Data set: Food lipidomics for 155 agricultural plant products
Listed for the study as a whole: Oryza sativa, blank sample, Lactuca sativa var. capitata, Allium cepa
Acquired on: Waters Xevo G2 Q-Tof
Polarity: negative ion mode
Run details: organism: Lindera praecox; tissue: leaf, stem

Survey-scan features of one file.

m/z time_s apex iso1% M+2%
265.143 59 2.9e2 - -
239.065 59 2.1e2 - -
521.995 60 3.8e2 - -
221.847 60 2.5e2 - -
465.982 60 3.8e2 - -
696.283 61 4.3e2 - -
109.042 61 4.0e2 - -
191.021 61 3.6e2 - -
261.154 61 3.2e2 - -
1055.416 61 2.6e2 - -
529.218 61 2.6e2 - -
462.991 61 2.1e2 - -
402.076 62 3.3e2 - -
573.204 62 2.9e2 - -
160.840 62 2.9e2 - -
445.069 62 1.6e2 - -
317.173 62 1.3e2 - -
304.163 62 4.2e2 - -
420.051 62 3.4e2 - -
429.023 62 2.3e2 - -
522.002 63 6.3e2 - -
889.503 63 2.3e2 - -
693.191 63 2.2e2 - -
643.215 63 1.9e2 - -
199.811 63 1.6e2 - -
109.039 64 6.2e2 - -
197.803 64 5.8e2 - -
403.075 64 3.4e2 - -
107.025 64 3.2e2 - -
255.822 64 2.2e2 - -
428.019 65 5.6e2 - -
728.168 65 4.6e2 - -
462.983 65 3.9e2 - -
195.809 65 2.8e2 - -
134.864 65 2.1e2 - -
465.975 65 5.9e2 - -
174.069 66 5.8e2 - -
404.184 66 3.3e2 - -
162.838 67 2.1e2 - -
673.211 68 4.1e2 - -
144.922 68 1.6e2 - -
158.972 69 8.0e2 - -
671.461 69 2.0e2 - -
690.206 69 7.6e2 - -
404.190 69 5.7e2 - -
726.171 69 3.1e2 - -
353.081 69 3.1e2 - -
671.208 70 2.4e2 - -
450.218 71 2.4e2 - -
206.971 71 2.0e2 - -
144.881 71 1.9e2 - -
324.717 71 1.6e2 - -
195.809 72 2.1e2 - -
169.877 73 1.7e2 - -
448.209 73 4.2e2 - -
160.846 73 2.3e2 - -
539.332 74 1.4e2 - -
197.808 74 3.0e2 - -
773.333 74 1.8e2 - -
167.879 74 1.6e2 - -
453.272 74 1.6e2 - -
257.819 74 2.0e2 - -
261.891 74 1.9e2 - -
293.207 75 6.9e2 - -
320.717 75 2.0e2 - -
447.092 76 7.9e2 - -
210.952 76 5.8e2 - -
738.350 76 5.4e2 - -
404.187 76 2.8e2 - -
146.963 76 2.2e2 - -
107.026 76 1.5e2 - -
136.050 76 1.4e2 - -
144.882 76 2.4e2 - -
322.714 76 2.2e2 - -
322.719 76 3.1e2 - -
274.152 76 2.5e2 - -
739.349 76 3.8e2 - -
723.374 76 2.3e2 - -
134.034 76 1.7e2 - -
160.839 77 2.5e2 - -
320.711 77 2.2e2 - -
872.482 77 2.2e2 - -
595.288 77 1.4e2 - -
219.844 77 6.7e2 - -
221.841 77 6.2e2 - -
255.826 77 3.5e2 - -
100.934 78 5.2e2 - -
713.330 78 4.5e2 - -
723.363 78 2.8e2 - -
522.263 78 4.8e2 - -
301.140 78 3.3e2 - -
676.363 79 3.3e2 - -
178.975 79 1.6e2 - -
199.801 79 1.7e2 - -
144.924 79 2.3e2 - -
402.172 79 1.9e2 - -
136.048 79 1.4e2 - -
523.277 80 2.8e2 - -
144.880 80 2.5e2 - -
318.713 80 1.4e2 - -
